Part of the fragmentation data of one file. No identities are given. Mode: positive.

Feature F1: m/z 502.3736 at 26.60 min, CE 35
359.1767  4; 485.2720  100; 485.2765  25; 486.2515  40

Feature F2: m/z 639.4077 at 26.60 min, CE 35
553.2301  42; 553.2584  100

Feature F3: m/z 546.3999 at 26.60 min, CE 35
403.1431  3; 403.1938  3; 529.2849  100; 530.2737  17

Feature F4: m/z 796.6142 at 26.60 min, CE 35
227.1829  4; 227.2058  100; 228.1950  3; 228.2092  7; 271.2340  6; 359.2912  5; 515.3438  4; 541.3974  3; 541.4446  4; 569.4787  4; 616.5669  4; 616.6314  6; 779.4651  5; 779.5555  6

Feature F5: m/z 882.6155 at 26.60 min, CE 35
283.0190  35; 286.9910  10; 291.2319  42; 335.2583  16; 599.5029  33; 600.5071  18; 621.4852  26; 622.4886  58; 623.5007  35; 625.5191  8; 815.5124  49; 837.5574  100; 838.5607  30; 882.6156  30

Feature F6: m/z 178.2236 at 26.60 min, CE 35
109.9695  3; 119.0858  2; 135.9267  3; 136.9252  3; 137.9225  32; 137.9642  14; 155.0007  9; 155.9339  19; 155.9752  100

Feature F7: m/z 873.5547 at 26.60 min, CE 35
283.2633  1; 311.2945  2; 575.5035  1; 577.5187  1; 595.3297  1; 599.5032  1; 616.5007  1; 753.4755  2; 773.4294  2; 815.5122  4; 816.5157  1; 873.5546  100

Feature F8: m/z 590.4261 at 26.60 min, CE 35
291.2192  5; 291.2400  9; 335.2428  2; 335.2684  4; 447.2360  6; 447.2759  12; 448.2791  2; 485.3669  2; 529.3960  3; 573.3672  100

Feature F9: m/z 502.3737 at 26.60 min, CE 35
291.2402  2; 299.0705  3; 359.2184  9; 360.2220  2; 485.3214  100

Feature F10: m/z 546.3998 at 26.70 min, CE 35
403.1784  8; 529.2975  100; 530.2208  20

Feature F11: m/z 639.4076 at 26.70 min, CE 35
375.1813  6; 375.2502  7; 513.1894  9; 513.2953  12; 553.2276  100

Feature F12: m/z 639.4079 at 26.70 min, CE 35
375.1717  7; 375.2094  8; 513.1852  10; 513.2976  9; 553.2302  100; 567.2791  12

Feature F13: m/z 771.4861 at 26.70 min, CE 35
515.3940  100; 685.2843  35; 685.3328  35

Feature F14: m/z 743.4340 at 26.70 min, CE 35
311.2809  20; 311.3032  67; 461.3384  20; 487.3551  9; 543.4088  18; 543.4606  47; 657.2850  72; 657.3555  100; 725.5767  9

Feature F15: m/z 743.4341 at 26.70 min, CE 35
311.2811  10; 311.3033  51; 461.3390  8; 461.3754  9; 479.2428  12; 487.3549  19; 543.4096  18; 543.4610  52; 657.2853  69; 657.3553  100; 725.5769  9

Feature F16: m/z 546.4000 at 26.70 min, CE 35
403.1844  2; 529.2841  100; 530.2587  14

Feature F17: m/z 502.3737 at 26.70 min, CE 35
299.0705  3; 359.1897  3; 359.2183  10; 360.2219  2; 484.2592  2; 484.3037  4; 485.3213  100; 486.3700  21

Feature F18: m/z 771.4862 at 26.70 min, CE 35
771.4306  100

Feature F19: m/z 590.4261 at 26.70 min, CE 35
235.1385  11; 255.1656  11; 291.2193  39; 291.2401  74; 292.2435  10; 335.2428  18; 335.2686  32; 447.2359  34; 447.2760  100; 448.2794  16; 485.3214  12; 485.3669  18; 529.3445  13; 529.3960  19

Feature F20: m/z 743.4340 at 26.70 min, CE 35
311.3031  33; 461.3388  12; 487.3555  13; 543.4088  17; 543.4608  45; 657.2851  69; 657.3556  100

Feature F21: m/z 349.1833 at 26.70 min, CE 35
224.1280  5; 227.1038  3; 232.9854  3; 240.1116  3; 261.1320  3; 280.8906  4; 305.1571  15; 308.8214  4; 326.8320  7; 328.1900  27; 331.1352  3; 331.1539  6; 340.2090  6; 349.1832  100

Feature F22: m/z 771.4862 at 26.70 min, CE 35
685.3111  100; 685.3622  72

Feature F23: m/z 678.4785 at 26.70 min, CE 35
247.2117  3; 291.2192  8; 291.2399  14; 335.2427  4; 335.2684  8; 535.2819  7; 535.3340  11; 573.3673  3; 573.4247  4; 617.3899  4; 617.4541  6; 661.4120  100; 662.4158  5; 662.4871  24

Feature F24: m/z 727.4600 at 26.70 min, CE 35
641.2814  100

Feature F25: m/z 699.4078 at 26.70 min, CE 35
311.3030  16; 331.1732  46; 331.1982  100; 435.2126  5; 573.4228  10; 613.2631  30; 613.3264  79; 614.3268  5

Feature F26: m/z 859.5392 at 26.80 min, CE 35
419.2253  1; 463.2512  1; 507.2775  2; 523.2725  1; 567.2990  1; 595.3300  3; 611.3251  1; 639.3565  1; 733.3982  1; 773.4293  12; 787.4452  1; 859.5391  100

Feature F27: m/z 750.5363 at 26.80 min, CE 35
247.2055  12; 291.2318  44; 292.2352  8; 299.1852  5; 309.1907  5; 317.2474  6; 335.2580  18; 353.2169  5; 579.3371  16; 617.4252  5; 661.4518  9; 683.4336  10; 705.4778  100; 706.4814  34

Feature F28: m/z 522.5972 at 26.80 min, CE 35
522.5164  100

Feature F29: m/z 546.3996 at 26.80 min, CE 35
403.1639  8; 529.2779  100; 530.2281  18

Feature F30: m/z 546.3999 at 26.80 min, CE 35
403.1757  8; 529.2672  100; 530.2559  19
